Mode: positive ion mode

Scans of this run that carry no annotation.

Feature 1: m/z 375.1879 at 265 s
139.0573:14 156.0894:16 159.0912:15 168.0674:25 168.0807:26 169.0769:18 183.0894:100 183.1050:16 184.0970:20 185.1039:66 185.1220:12 186.1184:15 229.1034:19 230.1033:22 231.1110:16 246.1238:13 331.1794:35 375.1891:22

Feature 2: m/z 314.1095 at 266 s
97.0284:29 119.0341:7 136.0618:100 137.0656:8 164.0562:13 178.0714:8 248.0777:5 296.0819:9

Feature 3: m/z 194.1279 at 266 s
81.0337:8 84.9579:6 107.0489:81 108.0506:9 133.0717:9 135.0456:100 135.0549:40 136.0494:16 152.9620:7 185.1062:6

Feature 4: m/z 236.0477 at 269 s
86.0613:34 90.9472:31 107.0591:17 118.0841:33 122.0849:20 125.0002:72 152.9753:17 152.9961:19 162.9636:18 164.0166:21 174.0969:21 175.0172:23 176.9868:43 176.9993:25 178.9982:30 189.0987:100 195.0401:22 206.9554:20

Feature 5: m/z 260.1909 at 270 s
84.0432:36 84.0844:34 118.9440:39 129.1018:42 132.9970:37 148.9884:39 153.9566:39 154.9644:31 159.9657:98 159.9816:31 163.9775:39 166.0628:45 174.9930:59 176.9824:100 196.1064:32 200.0125:36 201.1035:69 202.1018:42

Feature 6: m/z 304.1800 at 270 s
86.0606:5 91.0545:5 153.0662:5 155.1547:5 170.0826:7 171.0812:6 171.0960:9 172.0227:5 198.0777:8 201.1027:100 202.1046:15 208.0778:5 223.0008:5 223.0991:5 245.0930:5 248.0499:5 260.1754:25 260.1909:7

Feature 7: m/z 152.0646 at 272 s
93.0254:23 104.0660:22 110.0359:100 120.0468:18 123.1511:6 128.0005:24 134.0968:9 135.0311:74

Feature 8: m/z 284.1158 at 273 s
110.0342:8 128.0462:3 135.0300:18 152.0569:100 153.0413:19 153.0602:10

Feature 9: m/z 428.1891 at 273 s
109.0280:9 134.0578:11 136.0611:100 137.0664:12 152.0555:19 164.0732:10 175.0872:17 203.0838:19 249.0815:9 254.0249:9 344.1220:51 345.1357:13 348.0685:15 374.1354:49 392.1407:34 393.1543:13 410.1534:23 411.1632:12

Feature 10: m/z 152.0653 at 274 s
107.0353:4 108.0815:3 109.0513:5 110.0360:45 120.0452:3 120.0787:5 128.0433:19 134.0469:11 135.0286:100 135.0537:7 136.0253:4 150.0940:4

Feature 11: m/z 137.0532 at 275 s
92.0564:28 94.0386:100 105.0428:26 107.0480:21 108.0513:25 108.0672:25 110.0374:57 110.0447:54 111.0394:26 112.0580:26 119.0342:87 119.0459:20 121.0418:32

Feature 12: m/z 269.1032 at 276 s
110.0342:4 110.0715:7 115.0405:4 116.9664:4 136.0605:27 137.0460:100 138.0476:11 222.1584:12

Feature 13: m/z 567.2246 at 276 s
145.0416:5 152.0569:100 152.0707:28 153.0562:10 204.0940:6 236.9726:5 263.0991:4 284.0811:5 284.0971:18 284.1059:16 284.1249:4 303.1352:4 322.0051:4 331.1452:4 424.1469:4 466.0596:4 477.1162:4 550.1169:4

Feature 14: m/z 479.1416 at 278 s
130.0506:11 130.9319:11 136.1110:13 143.0812:13 243.0676:11 246.1561:11 248.0475:13 250.1209:16 267.1571:11 270.1781:13 305.1099:23 351.0986:19 369.0873:19 415.0985:100 417.2518:14 421.1572:12 433.1033:12 434.1053:19

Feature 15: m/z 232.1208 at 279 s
84.0429:44 84.0519:41 102.0900:100 120.0821:31 133.0035:28 134.0773:31 143.0226:31 152.0679:46 171.1424:30 183.0149:28 185.0738:65 189.0678:30 203.0103:29 211.0095:30 214.1118:46 216.0493:28 216.1213:33 222.1020:48

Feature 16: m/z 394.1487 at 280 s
84.0446:61 129.0354:42 130.0493:75 146.0574:54 149.0258:50 174.0550:58 175.0377:100 176.0690:72 202.0472:70 203.0788:80 219.0704:44 247.0719:75 248.0554:86 249.0579:54 250.1090:39 265.0845:71 331.0956:40 377.1060:43

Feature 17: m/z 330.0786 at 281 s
104.0723:20 112.0499:16 113.0519:17 124.0736:18 130.0473:32 136.0632:100 144.0772:18 168.9247:21 176.0008:17 191.1172:17 197.0879:27 202.0960:22 218.0610:20 226.1115:18 228.1162:17 253.1023:24 311.1595:19 311.8052:18

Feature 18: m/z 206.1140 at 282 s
90.0528:21 90.9479:15 91.0546:15 104.0629:16 113.1138:17 130.0646:15 135.0932:21 140.0710:100 141.0740:14 144.0643:14 145.9816:14 146.0611:14 149.0570:29 159.1134:16 165.0318:19 170.0854:24 171.0843:15 171.1184:14

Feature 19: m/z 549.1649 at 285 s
97.0283:34 102.0922:13 112.0505:100 143.0299:14 241.1169:14 244.0909:45 261.1263:13 305.0385:14 324.0549:15 375.8796:14 393.9983:14 416.0562:20 438.0683:24 438.0867:73 444.5030:14 449.1725:15 466.2216:14 517.9600:16

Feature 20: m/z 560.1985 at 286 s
124.0378:14 130.0489:19 136.0789:12 152.0612:12 156.0114:100 158.0275:21 182.0261:24 199.0573:22 248.0390:18 269.0644:36 270.0417:21 302.0712:14 302.0848:20 429.1100:16 430.1060:13 431.1204:74 432.1238:20 542.1508:33

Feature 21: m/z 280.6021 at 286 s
84.0429:54 100.0217:14 118.9433:21 128.0160:47 130.0504:62 136.0324:13 136.9529:12 149.0219:42 153.9585:26 156.0098:75 156.0237:13 164.0153:28 176.9858:30 179.0029:19 182.0283:33 219.0587:15 222.0210:14 279.0928:100

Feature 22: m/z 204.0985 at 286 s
84.0446:22 84.9607:20 87.0590:20 103.0690:20 118.9387:33 119.9784:51 120.9560:20 125.0013:21 140.0708:55 140.1090:100 140.1229:20 141.0795:22 141.9828:24 152.0773:27 156.0771:24 161.0017:23 166.9251:20 186.1131:94

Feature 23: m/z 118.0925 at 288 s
88.0430:46 91.0619:96 103.0534:100 103.0721:96 105.0396:67 110.9846:48 111.9657:56 114.0437:60

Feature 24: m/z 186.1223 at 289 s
84.0439:25 92.0462:15 98.0556:13 98.9688:10 113.9571:11 117.9760:11 124.0769:27 126.0526:13 137.9550:13 140.1075:100 143.0427:11 145.0785:15 149.9553:10 150.9599:18 153.0094:9 169.0083:14 170.0814:30 181.9664:12

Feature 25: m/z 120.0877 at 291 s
91.0546:26 92.0577:3 93.0705:13 102.0445:4 103.0541:100 104.0578:13 118.0641:6 118.0849:4

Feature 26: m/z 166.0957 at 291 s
91.0539:9 93.0700:5 103.0544:33 104.0578:4 107.0498:3 120.0812:100 121.0836:14

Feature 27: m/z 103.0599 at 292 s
74.0738:18 77.0356:100 77.0464:71 77.9209:41 86.9462:21 95.0503:71 95.0578:77

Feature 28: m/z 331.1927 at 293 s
103.0542:16 120.0805:100 120.1010:5 121.0833:6 166.0870:64 167.0909:7

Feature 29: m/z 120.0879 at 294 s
91.0536:22 92.0571:3 93.0708:7 102.0456:4 103.0543:100 104.0564:10 118.0636:6

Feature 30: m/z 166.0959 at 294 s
91.0543:8 93.0692:5 103.0540:31 107.0495:3 120.0813:100 121.0844:12

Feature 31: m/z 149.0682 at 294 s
79.0533:8 79.0602:6 89.0658:7 91.0531:5 93.0683:7 103.0546:100 103.0682:14 104.0618:11 105.0616:4 105.0789:5 107.0529:13 113.0194:5 121.0469:6 131.0476:6

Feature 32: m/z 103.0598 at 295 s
75.0188:64 77.0413:100 78.8874:15

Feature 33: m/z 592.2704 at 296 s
120.0837:11 121.0743:45 121.0806:26 136.0615:23 152.0569:24 188.0882:12 226.1138:11 232.0998:19 233.1130:17 250.1194:100 250.1238:85 266.1272:11 328.0880:11 348.0990:11 366.9026:12 368.1498:14 487.2511:11 490.5445:12

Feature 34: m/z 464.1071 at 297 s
136.0612:8 162.0778:23 188.0568:10 192.0528:9 206.0660:5 234.0616:6 252.0729:100 252.1003:6 252.1151:3 253.0756:12

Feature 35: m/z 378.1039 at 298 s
88.0373:6 135.0283:9 152.0561:100 153.0383:17 153.0580:11 171.0623:6 189.0374:10 197.0959:9 206.0820:5 232.0754:9 250.1179:8 271.1503:6 273.1224:14 274.0898:7 284.0837:5 310.6629:5 342.0137:6 372.1523:6

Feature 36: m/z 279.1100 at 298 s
118.9443:17 135.9448:51 136.9515:27 149.0225:100 153.9582:14 158.9752:31 176.9833:98 176.9986:23 179.0006:39 179.0341:14 183.0368:20 197.0037:13 201.0441:25 201.0526:26 202.9969:42 219.0596:29 236.0380:15 279.1064:36

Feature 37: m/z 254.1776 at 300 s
91.0516:11 98.0598:11 125.0683:6 167.1219:15 182.0950:5 193.0924:7 193.1266:5 194.0787:5 194.1192:5 194.1319:11 195.0887:5 195.1130:100 195.1337:10 195.1460:5 195.1497:10 195.1539:7 196.1143:20 237.1351:14

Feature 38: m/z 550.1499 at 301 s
112.0502:81 121.0754:52 232.1066:18 233.0882:19 250.1208:100 250.2828:9 251.1239:15 282.1107:12 373.1689:9 424.0745:12 439.0703:11 439.0825:10 488.6951:9 489.0363:13 520.2969:10 540.9103:11 542.0146:9 548.2049:14

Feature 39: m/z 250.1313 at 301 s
91.0542:100 95.0727:22 96.0754:21 102.0533:43 106.9910:21 107.9447:23 128.0681:26 129.0679:23 130.9793:23 133.9533:23 138.0503:21 162.0601:26 169.0701:43 175.0760:23 193.0905:36 213.0760:25 228.1325:24 232.1067:39

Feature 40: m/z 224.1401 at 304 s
79.0554:17 89.0392:12 91.0544:47 92.0579:11 93.0704:58 103.0541:19 107.0529:11 115.0543:11 119.0512:12 120.0502:13 121.0634:25 121.0752:9 121.0812:11 134.0637:17 135.0425:13 163.0386:14 165.0559:100 180.0628:24

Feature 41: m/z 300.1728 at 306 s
84.0427:19 100.0397:58 112.0515:10 154.0856:57 165.1046:10 171.1131:100 171.1404:12 172.1191:10 175.1185:9 178.0621:9 178.1131:9 179.0583:9 193.0415:11 209.1251:20 213.0402:10 226.1023:10 237.1260:51 283.1302:44

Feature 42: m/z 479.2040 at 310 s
87.0704:29 116.9871:23 121.0739:29 136.1129:23 198.0635:25 230.0881:23 250.1221:31 287.1365:26 296.1424:32 301.1662:25 339.0842:25 349.1051:28 375.6542:24 394.1777:27 416.1986:54 417.1768:100 417.2113:31 462.1287:24

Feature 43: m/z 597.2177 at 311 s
97.0351:15 121.0753:30 136.0623:100 143.9909:14 187.0894:15 208.0626:16 232.1067:62 232.1308:20 233.0974:19 250.1178:83 250.1370:23 251.1360:29 328.0271:15 348.0710:70 419.7855:14 468.1366:19 560.6983:14 579.1782:26

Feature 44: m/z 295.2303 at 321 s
80.0487:21 83.0372:22 89.0369:22 95.0563:18 122.0697:19 143.0720:19 145.0745:42 152.0577:100 153.0378:24 177.0992:22 181.0590:19 182.1307:32 186.0949:19 187.0839:20 191.1172:19 199.0450:19 200.0809:31 209.0263:21

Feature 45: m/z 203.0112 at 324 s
72.9372:61 84.9626:100 85.0765:67 106.0667:67 113.9588:59 125.0047:57 131.0021:63 131.9833:65 132.1047:67 132.1153:63 133.0777:65 133.9391:83 136.0807:61 157.0751:70 169.0501:65 179.0296:85 187.0923:57 199.0839:72

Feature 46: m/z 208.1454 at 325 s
93.0447:16 99.9352:15 103.0526:51 105.0726:15 106.0714:16 107.0545:22 121.9683:17 122.9763:17 123.9458:15 127.0049:23 131.0476:16 149.0565:100 149.0849:18 160.0881:19 171.0904:16 200.9588:17 202.0997:21 203.9647:17

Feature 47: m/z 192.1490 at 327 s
77.0383:5 79.0529:15 81.0324:4 89.0389:9 94.0396:4 95.0458:4 103.0597:7 105.0334:5 105.0423:5 105.0701:93 106.0714:8 107.0496:10 133.0644:100 133.0874:12 134.0658:13 134.0830:7 135.0451:39 147.0508:4

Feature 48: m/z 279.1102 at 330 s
91.0538:17 106.0659:14 108.9570:15 121.0766:100 130.0496:22 136.9520:31 149.0238:81 153.9565:43 176.9861:56 176.9994:14 177.9841:15 203.0036:14 203.0908:14 219.0560:19 232.1089:54 233.0942:29 236.0372:16 250.1200:44

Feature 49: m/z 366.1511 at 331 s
84.0441:32 121.0762:64 130.0520:59 130.0709:73 136.0377:33 147.0409:40 147.0761:36 174.0560:62 176.0703:43 176.0851:32 191.0810:63 202.0523:85 220.0604:100 221.0646:59 232.1081:35 348.1132:36 348.1182:41 348.1246:44

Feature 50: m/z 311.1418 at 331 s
84.0466:37 106.0684:27 136.0763:45 150.0941:16 155.0975:14 165.0549:100 165.0754:26 182.0264:17 182.0780:37 186.0949:14 188.0840:15 202.0910:14 225.0975:17 237.1203:17 246.0842:14 266.0199:20 271.1302:16 309.1499:22

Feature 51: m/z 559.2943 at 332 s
121.0758:35 130.0542:4 187.0836:7 232.1045:22 232.1341:4 233.0903:9 233.1146:7 238.1191:9 250.1195:100 251.1205:16 258.0951:5 310.1501:43 311.1535:6 333.1121:3 372.8793:3 401.1086:3 541.1417:5 542.2441:3

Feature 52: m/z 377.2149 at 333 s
84.0446:17 106.0651:18 121.0773:18 130.0699:14 144.0387:11 144.0817:39 171.0935:11 173.0684:13 184.0664:11 219.0773:11 228.0550:16 250.1180:100 251.1190:13 258.1113:22 317.1423:13 317.1589:50 318.1709:15 362.1699:40

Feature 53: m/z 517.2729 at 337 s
121.0760:32 187.0874:6 232.1089:24 233.0921:7 250.1185:100 250.1386:12 250.1561:3 251.1227:11

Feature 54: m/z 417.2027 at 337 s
110.0705:60 130.0489:100 163.0282:60 176.1187:57 192.0660:70 196.9964:58 200.1311:95 209.0661:55 215.0649:60 220.1133:88 222.0966:62 243.1393:70 252.0854:55 263.0620:62 288.1673:57 371.7863:57 375.1500:58 415.1689:67

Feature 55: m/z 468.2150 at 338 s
143.0867:60 147.1139:48 158.0598:63 161.0697:48 162.0153:52 185.0668:60 191.0749:69 195.1123:49 210.0013:52 242.1031:67 250.1157:70 259.0354:48 276.1339:49 311.2001:48 324.0815:81 366.1465:48 394.2051:48 468.2191:100

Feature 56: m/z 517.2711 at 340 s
121.0757:35 187.0858:9 232.1080:26 233.0915:7 250.1187:100 251.1207:16

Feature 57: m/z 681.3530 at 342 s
84.0446:4 121.0757:39 186.1022:3 187.0881:3 205.0955:3 232.1065:32 233.0957:11 233.1129:5 250.1196:100 251.1180:11 412.2135:3 430.1884:3 432.1953:23 433.2132:11 462.2143:3 499.2233:6 499.2318:8 500.2312:3

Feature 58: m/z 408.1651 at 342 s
120.0436:53 130.0499:64 130.0650:89 131.0761:52 171.0435:79 172.0773:65 200.0709:88 201.0925:43 217.0998:99 233.0949:53 243.0803:43 244.0566:55 245.0648:55 261.0864:100 262.0735:96 263.0777:50 279.1007:62 364.1270:47

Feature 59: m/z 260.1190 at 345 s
84.0441:20 91.0554:8 94.0637:6 104.0486:15 106.0660:14 118.9434:8 121.0757:100 122.0794:8 130.0500:6 153.9562:10 159.0896:13 176.9834:11 185.9866:6 187.0930:16 232.1091:39 233.0927:30 233.1104:6 250.1167:11

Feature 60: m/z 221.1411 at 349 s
91.0554:47 105.0585:25 118.0431:26 119.0476:29 121.0663:100 124.0720:26 125.9577:49 127.9573:25 132.0783:24 157.0789:29 163.0409:53 163.0536:26 164.0853:26 165.0515:28 169.0322:27 176.1004:27 178.1172:26 189.1205:28

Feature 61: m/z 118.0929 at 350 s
77.8926:13 87.0055:100 89.9405:52 96.0109:67 96.0919:20 105.0413:57 107.0195:70 111.0201:67

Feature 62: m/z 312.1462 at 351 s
84.0803:17 107.0591:10 121.0761:14 130.0507:10 136.0700:10 147.0563:10 150.9787:10 172.0971:10 180.0912:100 193.0978:14 196.0607:10 209.1104:10 212.1040:20 224.9184:11 232.1058:10 249.0975:10 254.1156:14 300.1230:10

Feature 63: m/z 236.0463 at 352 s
105.0718:43 107.9527:26 118.9446:34 123.0520:40 125.0040:100 133.0601:24 157.0099:26 157.9993:22 160.0571:22 166.0975:23 172.0910:26 175.0172:57 175.0798:64 175.0873:72 176.0586:33 176.9852:64 193.9998:26 200.9566:23

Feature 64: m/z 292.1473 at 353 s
84.0446:25 91.0537:73 118.0660:52 129.0644:15 146.0585:100 146.0801:12 147.0700:65 156.0857:16 163.0177:14 163.0861:43 163.0977:26 175.0193:10 183.1136:19 201.0782:11 207.1184:12 213.1162:10 220.0719:11 229.1000:23

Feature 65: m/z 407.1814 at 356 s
84.0451:29 92.0521:11 117.0633:13 130.0487:22 132.0798:50 132.0873:43 135.0532:15 176.0665:14 195.1031:11 206.9136:13 213.1357:15 215.1012:13 261.0863:100 261.1041:23 263.1010:17 324.7361:12 344.1517:12 389.1487:15

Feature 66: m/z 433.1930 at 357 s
84.0429:79 121.0762:100 127.1461:38 148.0493:31 187.0860:31 197.1232:30 217.0202:32 235.9699:30 246.0386:30 250.1181:54 348.0191:31 364.6746:35 403.4467:31 411.1984:31 417.1605:35 417.1748:82 430.9907:32 431.2069:63

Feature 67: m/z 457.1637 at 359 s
140.0173:58 140.0323:8 166.0324:27 168.0267:7 182.0278:29 183.0317:8 194.0293:12 208.0453:41 208.0606:10 225.0712:12 225.0853:9 269.0630:7 311.0701:14 312.0781:9 328.0935:100 328.1421:12 382.1089:60 457.1662:10

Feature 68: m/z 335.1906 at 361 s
121.0729:57 130.0681:23 134.0366:20 134.0579:19 146.0926:19 163.0477:19 171.0944:20 188.0882:22 189.0983:37 196.1443:25 199.0817:21 203.0649:23 232.1138:26 235.0865:21 241.1384:19 250.1202:100 261.0918:23 274.1051:20

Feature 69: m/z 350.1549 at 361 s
84.0440:15 103.0557:16 130.0514:13 130.0654:41 132.0793:12 134.0616:11 158.0597:33 159.0688:20 160.0780:10 175.0874:28 176.0672:9 186.0557:12 203.0813:47 204.0643:100 205.0726:30 221.0914:24 287.1014:11 332.1235:24

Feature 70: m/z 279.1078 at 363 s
135.9440:12 136.0638:20 136.9528:36 149.0244:100 150.0247:13 153.9562:26 154.0793:11 159.9756:12 162.0386:17 162.9703:12 176.9851:69 178.9995:31 195.0013:12 195.9982:11 203.0012:32 204.0031:11 219.0562:27 219.0820:11

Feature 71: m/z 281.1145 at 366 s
84.0432:20 106.0658:24 130.0507:15 135.9495:48 136.9876:14 149.0235:100 153.9559:21 157.0027:20 171.0356:24 176.9861:20 179.0176:19 194.1092:22 197.0931:17 202.0170:15 205.0142:19 219.0590:44 226.9986:15 279.0895:86

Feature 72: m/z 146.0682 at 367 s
89.0382:48 89.0537:6 91.0540:42 92.0555:4 103.0581:4 105.0350:4 115.0525:20 116.0520:14 116.0588:9 117.0568:30 117.0640:18 117.0682:20 118.0645:92 119.0700:10 130.0699:4 143.0726:30 144.0802:100 144.1122:5

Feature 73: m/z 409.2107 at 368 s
118.0648:6 132.0802:3 144.0804:11 146.0600:42 147.0631:5 159.0914:9 170.0602:6 188.0710:100 189.0731:10 205.0978:51 206.1016:4

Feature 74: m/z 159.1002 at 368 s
89.0368:8 89.0438:10 90.0452:11 91.0575:5 115.0544:22 116.0502:7 117.0580:37 117.0700:6 118.0673:18 130.0665:43 131.0687:15 132.0815:100 133.0830:4 140.0704:4 141.0522:4 142.0655:20 143.0702:5 144.0681:5
